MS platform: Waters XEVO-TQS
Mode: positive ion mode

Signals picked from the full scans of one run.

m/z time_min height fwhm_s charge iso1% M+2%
334.882 0.22 4.7e6 18 - - -
363.113 0.28 5.1e6 20 - - -
428.393 0.32 5.1e6 18 - - -
305.958 0.35 5.3e6 16 - - -
430.032 0.42 6.5e6 24 - - -
340.806 0.42 5.7e6 16 - - -
402.622 0.45 6.0e6 14 - - -
415.224 0.48 6.0e6 18 - - -
239.033 0.48 5.3e6 18 - - -
340.680 0.48 5.0e6 16 - - -
363.302 0.52 5.7e6 12 - - -
414.531 0.55 5.6e6 18 - - -
303.564 0.59 7.3e6 24 - - -
281.381 0.59 6.3e6 34 - - -
356.118 0.59 6.3e6 18 - - -
279.806 0.59 6.2e6 24 - - -
430.158 0.59 5.9e6 16 - - -
149.161 0.72 8.6e6 26 - - -
485.606 0.72 7.7e6 24 - - -
148.972 0.72 7.6e6 16 - - -
250.943 0.72 6.5e6 16 - - -
148.909 0.75 8.9e6 26 - - -
162.838 0.75 8.7e6 40 - - -
149.224 0.75 7.7e6 40 - - -
149.035 0.75 7.6e6 32 - - -
163.279 0.75 7.3e6 20 - - -
441.374 0.79 8.4e6 8 - - -
441.185 0.79 8.3e6 18 - - -
441.437 0.79 8.1e6 12 - - -
414.783 0.79 7.2e6 56 - - -
306.147 0.79 7.0e6 22 - - -
280.058 0.85 6.7e6 20 - - -
227.941 0.92 9.9e6 20 - - -
228.067 0.92 9.3e6 30 - - -
228.193 0.92 9.2e6 56 - - -
227.752 0.92 8.3e6 12 - - -
228.256 0.92 8.0e6 44 - - -
414.594 0.92 6.2e6 22 - - -
415.224 0.95 6.8e6 22 - - -
366.327 0.95 6.1e6 36 - - -
415.287 0.95 6.1e6 22 - - -
355.740 0.99 6.8e6 20 - - -
283.146 0.99 6.2e6 22 - - -
356.181 0.99 6.1e6 28 - - -
228.004 1.02 9.1e6 14 - - -
280.247 1.02 6.2e6 14 - - -
279.869 1.02 6.1e6 18 - - -
305.895 1.02 6.0e6 16 - - -
306.147 1.12 6.7e6 14 - - -
356.118 1.12 5.8e6 44 - - -
488.882 1.12 5.6e6 22 - - -
306.399 1.19 6.2e6 24 - - -
149.035 1.22 6.0e6 18 - - -
428.519 1.25 6.6e6 20 - - -
462.419 1.32 5.3e6 12 - - -
414.468 1.35 6.8e6 30 - - -
428.645 1.35 6.7e6 32 - - -
485.606 1.42 6.3e6 26 - - -
389.263 1.49 5.4e6 14 - - -
370.737 1.52 6.6e6 10 - - -
399.471 1.55 7.1e6 22 - - -
241.112 1.59 5.7e6 10 - - -
241.364 1.65 5.8e6 16 - - -
428.582 1.69 6.6e6 18 - - -
429.213 1.69 6.1e6 26 - - -
112.857 1.69 6.1e6 12 - - -
414.972 1.72 6.8e6 14 - - -
355.551 1.72 6.2e6 32 - - -
428.834 1.79 6.2e6 22 - - -
422.344 1.82 6.7e6 18 - - -
346.288 1.82 6.5e6 18 - - -
363.113 1.89 6.8e6 34 - - -
499.783 2.12 8.8e6 10 - - -
422.533 2.26 8.6e6 26 - - -
422.596 2.32 7.9e6 26 - - -
422.029 2.36 8.7e6 22 - - -
422.470 2.36 8.5e6 76 - - -
499.783 2.46 8.7e6 8 - - -
489.008 2.46 8.5e6 40 - - -
472.626 2.56 9.9e6 38 - - -
421.966 2.56 8.5e6 16 - - -
422.407 2.59 8.7e6 80 - - -
488.945 2.62 9.7e6 60 - - -
422.218 2.62 9.4e6 80 - - -
365.885 2.62 8.5e6 60 - - -
422.344 2.86 9.5e6 26 - - -
422.281 2.86 8.8e6 84 - - -
366.012 2.89 9.4e6 96 - - -
472.689 2.89 8.9e6 34 - - -
403.630 2.92 9.0e6 38 - - -
422.092 2.96 9.2e6 66 - - -
499.846 2.99 9.3e6 68 - - -
430.788 2.99 9.0e6 16 - - -
471.807 3.06 9.1e6 48 - - -
374.770 3.16 9.6e6 10 - - -
269.156 5.03 9.0e6 10 - - -
317.931 5.06 8.7e6 24 - - -
241.553 5.06 8.6e6 12 - - -
376.472 5.23 8.5e6 8 - - -
376.220 5.26 7.8e6 16 - - -
